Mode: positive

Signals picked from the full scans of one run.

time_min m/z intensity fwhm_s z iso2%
0.94 115.042 4.4e1 4 - -
0.94 133.064 2.2e1 5 - -
0.95 900.217 5.0e1 3 - -
0.95 677.195 4.8e1 3 - -
0.95 618.248 3.8e1 2 - -
0.95 867.785 2.8e1 3 - -
0.95 1396.934 2.7e1 3 - -
0.96 696.231 4.9e1 3 - -
0.96 462.183 4.5e1 3 - -
0.96 696.718 3.1e1 3 - -
0.96 477.183 2.2e1 3 - -
0.96 725.203 4.5e1 4 - -
0.96 740.168 3.3e1 5 - -
0.96 337.089 3.0e1 4 - -
0.96 448.175 2.7e1 4 - -
0.97 836.150 4.1e1 5 - -
0.97 414.062 3.6e1 6 - -
0.97 354.106 3.0e1 4 - -
0.97 673.177 2.6e1 2 - -
0.97 370.087 2.1e1 6 - -
0.98 836.137 3.9e1 4 - -
0.98 777.133 3.0e1 5 - -
0.98 354.116 2.2e1 4 - -
0.99 776.125 3.5e1 4 - -
0.99 797.131 2.9e1 3 - -
0.99 184.071 6.1e0 4 - -
1.02 275.996 5.0e1 10 - -
1.02 463.062 1.4e1 3 - -
1.02 294.009 1.1e1 3 - -
1.03 276.119 2.2e1 4 - -
1.03 543.127 1.8e1 5 - -
1.04 115.040 2.1e1 13 - -
1.04 406.999 8.1e0 3 - -
1.05 495.019 2.8e1 4 - -
1.05 874.102 6.1e0 4 - -
1.06 394.002 2.3e1 3 - -
1.07 185.012 1.9e1 3 - -
1.07 102.094 1.3e1 5 - -
1.07 523.985 7.1e0 4 - -
1.07 368.018 1.6e1 5 - -
